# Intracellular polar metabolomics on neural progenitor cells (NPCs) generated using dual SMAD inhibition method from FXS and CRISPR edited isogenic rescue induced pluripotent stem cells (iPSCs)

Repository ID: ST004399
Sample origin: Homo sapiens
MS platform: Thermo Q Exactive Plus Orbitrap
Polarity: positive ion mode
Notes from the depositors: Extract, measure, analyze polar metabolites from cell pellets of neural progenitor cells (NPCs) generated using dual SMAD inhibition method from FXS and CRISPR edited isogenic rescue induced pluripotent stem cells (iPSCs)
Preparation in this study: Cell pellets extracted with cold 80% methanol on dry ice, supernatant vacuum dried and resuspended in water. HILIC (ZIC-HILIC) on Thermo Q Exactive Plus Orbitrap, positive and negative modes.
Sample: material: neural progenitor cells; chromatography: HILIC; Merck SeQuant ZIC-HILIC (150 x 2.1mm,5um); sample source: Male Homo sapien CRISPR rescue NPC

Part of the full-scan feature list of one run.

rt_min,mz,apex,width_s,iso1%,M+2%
11.12,214.126,4.7e4,14,-,-
11.12,195.132,4.2e4,20,-,-
11.12,100.040,3.5e4,10,-,-
11.12,237.196,3.2e4,10,-,-
11.12,95.086,3.0e4,16,-,-
11.14,828.422,5.7e4,13,-,-
11.14,215.157,4.0e4,39,-,-
11.14,205.097,3.6e4,14,-,-
11.14,166.064,3.5e4,9,-,-
11.14,225.123,3.3e4,16,-,-
11.17,180.138,5.5e4,153,-,-
11.17,606.084,5.4e4,12,-,-
11.17,285.200,4.2e4,9,-,-
11.17,74.099,4.0e4,9,-,-
11.17,192.098,3.9e4,20,-,-
11.17,213.142,3.8e4,14,-,-
11.17,137.082,3.8e4,16,-,-
11.17,124.112,3.6e4,12,-,-
11.19,150.077,1.5e5,152,-,-
11.19,444.031,7.7e4,13,-,-
11.19,706.225,5.3e4,12,-,-
11.19,101.116,4.3e4,12,-,-
11.19,280.186,4.3e4,12,-,-
11.19,190.134,3.5e4,35,-,-
11.21,156.149,5.2e4,168,-,-
11.24,152.057,9.9e4,69,-,-
11.24,269.211,4.5e4,22,-,-
11.24,168.102,4.4e4,75,-,-
11.24,204.179,4.3e4,23,-,-
11.24,240.142,4.0e4,19,-,-
11.24,234.185,3.7e4,16,-,-
11.26,617.822,7.0e4,23,-,-
11.26,275.934,4.2e4,45,-,-
11.26,128.143,3.9e4,30,-,-
11.29,189.160,4.6e5,17,-,-
11.29,710.362,4.6e4,19,-,-
11.29,440.824,4.2e4,26,-,-
11.29,87.045,3.6e4,64,-,-
11.31,306.093,4.3e5,12,15,-
11.31,328.075,6.9e4,9,-,-
11.31,178.086,4.9e4,23,-,-
11.31,167.093,4.0e4,42,-,-
11.31,115.050,3.8e4,26,-,-
11.33,203.175,3.9e5,88,-,-
11.33,144.138,1.6e5,38,-,-
11.33,73.077,1.5e5,26,-,-
11.33,483.991,1.5e5,25,-,-
11.33,351.151,1.3e5,12,-,-
11.33,263.087,1.3e5,10,-,-
11.33,118.082,1.1e5,66,-,-
11.33,159.092,6.3e4,91,-,-
11.33,126.066,5.6e4,160,-,-
11.33,71.061,4.8e4,65,-,-
11.33,206.102,4.7e4,77,-,-
11.33,118.092,4.6e4,94,-,-
11.33,147.149,4.3e4,23,-,-
11.33,196.097,4.1e4,23,-,-
11.33,147.067,3.5e4,12,-,-
11.36,190.163,5.9e4,9,-,-
11.36,268.118,5.5e4,67,-,-
11.36,333.169,4.2e4,13,-,-
11.36,195.088,3.8e4,7,-,-
11.36,164.082,3.6e4,30,-,-
11.38,237.196,3.3e4,10,-,-
11.41,618.073,7.5e4,19,-,-
11.41,166.064,3.8e4,27,-,-
11.41,210.133,3.5e4,14,-,-
11.41,157.028,3.4e4,14,-,-
11.43,156.991,6.0e4,324,-,-
11.43,618.198,5.3e4,32,-,-
11.43,237.164,5.3e4,38,-,-
11.43,74.099,5.2e4,30,-,-
11.43,88.079,5.0e4,7,-,-
11.43,123.060,4.9e4,14,-,-
11.43,142.134,4.2e4,29,-,-
11.43,168.138,4.1e4,22,-,-
11.43,254.938,3.9e4,23,-,-
11.43,124.044,3.7e4,24,-,-
11.43,186.112,3.7e4,27,-,-
11.43,223.108,3.4e4,25,-,-
11.45,122.097,4.9e4,30,-,-
11.45,207.017,4.3e4,33,-,-
11.45,172.112,4.2e4,13,-,-
11.45,418.842,4.1e4,23,-,-
11.45,106.100,3.6e4,22,-,-
11.48,136.056,5.2e4,20,-,-
11.48,145.170,3.5e4,12,-,-
11.50,137.082,3.9e4,12,-,-
11.50,156.065,3.8e4,14,-,-
11.50,357.933,3.6e4,20,-,-
11.50,248.077,3.6e4,16,-,-
11.53,424.101,1.4e5,13,-,-
11.53,180.044,4.0e4,23,-,-
11.53,365.207,3.6e4,17,-,-
11.53,259.957,3.5e4,23,-,-
11.53,177.957,3.4e4,26,-,-
11.55,118.083,5.6e4,6,-,-
11.55,221.092,4.1e4,7,-,-
11.55,212.118,2.9e4,19,-,-
11.55,163.098,2.9e4,14,-,-
11.57,369.249,2.6e5,22,25,-
11.57,300.891,8.0e4,93,-,-
11.57,706.081,7.8e4,17,-,-
11.57,115.050,4.2e4,29,-,-
11.57,145.049,3.6e4,22,-,-
11.57,163.075,3.1e4,16,-,-
11.60,617.947,6.7e4,22,-,-
11.60,827.920,5.9e4,10,119,-
11.60,184.108,5.7e4,130,-,-
11.60,338.876,4.6e4,17,-,-
11.60,128.107,4.6e4,40,-,-
11.60,206.067,4.2e4,22,-,-
11.60,207.113,3.7e4,25,-,-
11.60,135.055,3.5e4,20,-,-
11.60,183.077,3.5e4,23,-,-
11.60,316.190,3.1e4,13,-,-
11.60,198.112,3.0e4,14,-,-
11.62,185.128,1.5e5,26,-,-
11.62,128.090,4.3e4,35,-,-
11.62,208.133,3.8e4,19,-,-
11.62,150.055,3.4e4,48,-,-
11.62,192.098,3.1e4,12,-,-
11.65,250.093,1.8e5,123,-,-
11.65,178.097,4.3e4,13,-,-
11.67,828.087,4.6e4,29,-,-
11.67,160.062,4.6e4,28,-,-
11.67,124.112,3.5e4,27,-,-
11.69,167.093,4.3e4,16,-,-
11.69,136.067,4.3e4,10,-,-
11.72,122.086,4.3e4,26,-,-
11.72,227.102,3.2e4,13,-,-
11.74,91.055,1.0e5,59,-,-
11.74,215.094,4.1e4,32,-,-
11.74,234.185,3.9e4,54,-,-
11.74,181.133,3.6e4,13,-,-
11.77,357.249,7.0e4,25,-,-
11.77,706.225,6.7e4,23,-,-
11.79,617.822,6.1e4,20,-,-
11.79,196.107,4.2e4,9,-,-
11.79,150.027,2.9e4,12,-,-
11.82,603.023,9.0e4,14,-,-
11.82,581.041,8.5e4,10,-,-
11.82,97.029,7.6e4,16,-,-
11.82,429.278,4.7e4,26,-,-
11.82,128.143,4.3e4,14,-,-
11.82,285.200,4.2e4,17,-,-
11.82,172.169,4.1e4,29,-,-
11.84,422.035,1.1e5,13,-,-
11.84,250.038,6.0e4,12,-,-
11.84,358.233,4.9e4,41,-,-
11.84,200.139,3.4e4,20,-,-
11.84,174.076,3.4e4,10,-,-
11.86,598.068,2.0e5,13,25,-
11.86,212.105,5.9e4,93,-,-
11.86,75.094,3.7e4,16,-,-
11.86,83.086,3.7e4,42,-,-
11.89,123.060,4.6e4,32,-,-
11.89,134.071,4.0e4,25,-,-
11.91,618.324,5.3e4,17,-,-
11.91,177.095,5.2e4,74,-,-
11.91,365.207,4.2e4,26,-,-
11.91,183.077,4.1e4,17,-,-
11.94,122.086,5.0e4,25,-,-
11.94,333.168,4.1e4,43,-,-
11.94,128.090,3.6e4,35,-,-
11.94,400.244,3.4e4,19,-,-
11.94,164.082,3.2e4,19,-,-
11.96,243.157,1.1e5,16,-,-
11.96,268.118,4.8e4,58,-,-
11.96,278.248,4.8e4,120,-,-
11.96,296.045,4.5e4,33,-,-
11.96,174.112,3.2e4,14,-,-
11.98,523.998,1.2e5,26,-,-
11.98,156.065,3.5e4,25,-,-
12.01,215.158,3.6e4,23,-,-
12.03,710.363,7.2e4,9,-,-
12.06,118.082,9.1e4,26,-,-
12.06,212.087,5.1e4,25,-,-
12.06,172.133,4.9e4,93,-,-
12.06,173.201,4.3e4,42,-,-
12.08,123.060,4.8e4,29,-,-
12.08,272.185,3.6e4,16,-,-
12.11,277.061,5.1e4,35,-,-
12.11,178.086,3.9e4,54,-,-
12.11,133.101,3.6e4,14,-,-
12.13,212.104,6.3e4,107,-,-
12.13,828.087,5.4e4,13,-,-
12.13,172.112,3.9e4,38,-,-
12.13,207.018,3.6e4,55,-,-
12.13,394.884,3.4e4,13,-,-
12.13,193.122,3.0e4,14,-,-
12.15,828.254,5.2e4,9,-,-
12.18,706.082,6.7e4,32,-,-
12.18,152.107,4.7e4,38,-,-
12.18,204.179,4.1e4,13,-,-
12.20,618.072,1.1e5,6,-,-
12.20,325.160,5.7e4,16,-,-
12.20,487.213,5.2e4,19,-,-
12.20,124.044,4.4e4,43,-,-
12.20,828.422,4.3e4,10,-,-
12.20,217.950,4.0e4,32,-,-
12.20,164.930,3.6e4,14,-,-
12.20,198.112,3.4e4,23,-,-
12.23,324.216,4.2e4,13,-,-
12.23,216.087,3.8e4,9,-,-
12.25,617.822,7.6e4,17,-,-
12.25,313.934,5.2e4,71,-,-
12.25,112.040,5.1e4,131,-,-
12.27,127.087,4.5e5,30,-,-
12.27,223.154,3.5e4,14,-,-
12.27,81.070,3.0e4,23,-,-
12.30,118.082,9.5e4,39,-,-
12.30,100.040,4.7e4,36,-,-
12.30,122.077,4.6e4,114,-,-
12.32,156.042,2.0e5,119,-,-
12.32,192.138,5.5e4,230,-,-
12.32,158.117,5.4e4,65,-,-
12.32,206.129,5.0e4,20,-,-
12.32,96.064,4.4e4,69,-,-
12.32,706.368,4.3e4,10,-,-
12.32,127.050,4.1e4,75,-,-
12.32,180.044,3.6e4,41,-,-
12.32,128.107,3.4e4,22,-,-
12.32,205.097,3.4e4,7,-,-
12.35,429.278,4.4e4,29,-,-
12.35,106.100,3.9e4,33,-,-
12.35,120.081,3.6e4,14,-,-
12.35,171.138,3.5e4,12,-,-
12.37,178.035,4.4e4,33,-,-
12.37,280.186,3.7e4,20,-,-
12.40,91.055,9.9e4,20,-,-
12.40,706.225,8.2e4,13,-,-
12.40,74.099,5.8e4,26,-,-
12.40,268.118,4.9e4,35,-,-
12.40,123.060,4.7e4,20,-,-
12.40,122.086,4.7e4,32,-,-
12.40,279.101,4.1e4,19,-,-
12.42,117.139,3.6e4,30,-,-
12.44,101.116,4.5e4,22,-,-
12.44,269.211,4.4e4,84,-,-
12.44,272.185,4.0e4,17,-,-
12.44,268.186,3.5e4,16,-,-
12.47,191.103,1.0e5,20,-,-
12.47,442.023,5.4e4,13,-,-
12.47,196.107,4.2e4,58,-,-
12.47,222.124,2.9e4,12,-,-
12.49,360.032,2.0e5,13,-,-
12.49,240.050,1.2e5,12,-,-
12.49,75.058,6.5e4,75,-,-
12.49,443.150,4.9e4,12,-,-
12.49,150.055,4.6e4,39,-,-
12.49,285.200,4.5e4,22,-,-
12.52,665.128,4.4e5,9,29,-
12.52,366.040,9.9e4,16,-,-
12.52,425.140,6.1e4,12,-,-
12.52,555.146,5.3e4,10,-,-
12.52,385.072,5.1e4,13,-,-
12.52,176.034,5.0e4,7,-,-
12.52,222.040,5.0e4,7,-,-
12.52,133.079,4.8e4,143,-,-
12.52,401.050,4.6e4,10,-,-
12.52,296.045,4.3e4,43,-,-
12.52,195.088,4.2e4,25,-,-
12.52,95.086,3.7e4,68,-,-
12.54,258.061,4.0e5,12,-,-
12.54,194.045,3.2e5,14,12,-
12.54,212.055,2.7e5,12,-,-
12.54,166.050,5.8e4,13,-,-
12.54,215.158,5.6e4,29,-,-
12.54,445.112,4.3e4,7,-,-
12.54,138.018,4.2e4,7,-,-
12.54,198.112,3.4e4,39,-,-
12.56,246.181,3.0e5,17,14,-
12.56,223.154,4.0e4,22,-,-
12.59,157.061,3.7e4,10,-,-
12.59,358.233,3.6e4,10,-,-
12.59,429.278,3.5e4,22,-,-
12.59,274.994,3.4e4,14,-,-
12.61,101.060,5.3e4,122,-,-
12.61,117.066,4.2e4,29,-,-
12.61,193.122,4.1e4,20,-,-
12.61,215.094,3.5e4,12,-,-
12.61,160.116,3.5e4,16,-,-
12.64,706.224,9.0e4,17,-,-
12.64,122.077,4.7e4,20,-,-
12.64,168.102,4.6e4,119,-,-
12.64,75.094,4.1e4,49,-,-
12.64,100.040,3.8e4,12,-,-
12.64,279.101,3.6e4,13,-,-
12.66,122.097,4.9e4,87,-,-
12.66,122.060,4.4e4,33,-,-
12.66,163.144,4.3e4,32,-,-
12.66,87.045,4.1e4,19,-,-
12.66,148.087,3.9e4,12,-,-
12.68,204.123,4.6e4,19,-,-
12.68,150.027,3.6e4,23,-,-
12.68,192.098,3.0e4,6,-,-
12.71,123.060,4.6e4,20,-,-
12.71,228.123,3.4e4,14,-,-
12.73,192.102,6.9e4,38,-,-
12.73,184.108,5.2e4,216,-,-
12.73,128.090,4.4e4,19,-,-
12.73,109.101,3.1e4,12,-,-
12.73,333.169,3.1e4,12,-,-
12.76,183.077,3.7e4,16,-,-
12.78,300.891,6.3e4,152,-,-
12.78,147.055,2.6e4,16,-,-
12.81,118.082,7.6e4,23,-,-
12.81,172.112,5.4e4,149,-,-
12.81,133.101,4.9e4,101,-,-
12.81,176.070,3.6e4,9,-,-
12.81,268.186,3.4e4,12,-,-
12.81,126.066,3.3e4,7,-,-
12.81,257.967,2.7e4,9,-,-
12.83,206.102,4.2e4,16,-,-
12.83,209.149,2.8e4,16,-,-
12.85,91.054,8.9e4,13,-,-
12.85,177.095,4.9e4,28,-,-
12.85,180.113,4.8e4,32,-,-
12.85,240.142,4.2e4,112,-,-
12.85,779.517,4.0e4,9,-,-
12.85,209.128,3.6e4,13,-,-
12.85,134.071,3.5e4,10,-,-
12.88,127.087,4.5e5,51,-,-
12.88,147.068,4.5e4,29,-,-
12.88,136.067,3.9e4,7,-,-
12.88,225.123,3.8e4,14,-,-
12.88,208.108,3.0e4,19,-,-
12.90,709.790,9.8e4,17,-,-
12.90,200.092,4.2e4,32,-,-
12.90,206.067,4.2e4,78,-,-
12.90,400.244,4.1e4,14,-,-
12.90,394.884,4.1e4,25,-,-
12.90,188.176,4.0e4,38,-,-
12.90,124.112,3.8e4,39,-,-
12.90,108.081,3.0e4,14,-,-
12.93,208.133,5.4e4,101,-,-
12.93,175.090,4.0e4,16,-,-
12.93,178.086,3.7e4,10,-,-
12.95,706.511,5.2e4,9,-,-
12.95,123.060,5.1e4,14,-,-
12.95,621.193,4.2e4,17,-,-
12.97,247.176,1.2e5,28,-,-
12.97,617.822,9.3e4,22,55,-
12.97,88.079,5.2e4,26,-,-
12.97,222.181,4.6e4,14,-,-
12.97,130.123,4.2e4,16,-,-
12.97,128.954,4.2e4,7,-,-
12.97,272.185,3.9e4,13,-,-
13.00,176.116,2.7e5,19,-,-
13.00,158.092,2.4e5,22,-,-
13.00,219.109,2.3e5,19,-,-
13.00,618.198,9.0e4,13,-,-
13.00,268.119,5.1e4,17,-,-
13.00,360.149,4.5e4,12,-,-
13.00,201.972,4.1e4,7,-,-
13.00,227.102,3.7e4,10,-,-
13.02,91.055,9.5e4,13,-,-
13.02,292.186,5.1e4,71,-,-
13.02,184.097,3.6e4,30,-,-
13.05,197.101,9.2e4,17,-,-
13.05,175.125,8.7e4,14,-,-
13.05,123.060,5.3e4,9,-,-
13.05,122.086,4.4e4,45,-,-
13.05,365.207,4.2e4,25,-,-
13.05,269.211,4.0e4,12,-,-
13.05,195.088,3.7e4,7,-,-
13.05,154.050,2.9e4,13,-,-
13.07,175.111,1.0e5,16,-,-
13.07,120.081,4.6e4,49,-,-
13.07,280.186,4.3e4,59,-,-
13.07,160.116,4.2e4,65,-,-
13.07,206.102,4.1e4,36,-,-
13.07,358.233,3.5e4,22,-,-
13.07,254.939,3.3e4,9,-,-
13.09,157.108,4.5e4,17,-,-
13.09,166.064,4.0e4,26,-,-
13.09,115.050,3.9e4,12,-,-
13.09,109.101,3.7e4,10,-,-
13.12,105.066,3.3e4,14,-,-
13.14,131.129,4.9e4,19,-,-
13.14,207.017,4.2e4,58,-,-
13.14,277.061,4.1e4,17,-,-
13.14,117.139,4.1e4,17,-,-
13.14,178.035,4.1e4,28,-,-
13.14,75.058,4.0e4,38,-,-
13.14,135.092,3.2e4,12,-,-
13.14,237.196,3.0e4,12,-,-
13.17,229.166,2.1e5,16,-,-
13.17,113.091,1.0e5,30,-,-
13.17,483.991,4.7e4,39,-,-
13.17,180.044,3.8e4,61,-,-
13.17,296.045,3.7e4,14,-,-
13.19,126.066,4.9e4,172,-,-
13.19,163.075,4.9e4,61,-,-
13.19,253.147,4.3e4,20,-,-
13.19,122.060,4.0e4,36,-,-
13.19,127.050,3.9e4,43,-,-
13.22,91.054,8.1e4,10,-,-
13.22,158.117,4.5e4,56,-,-
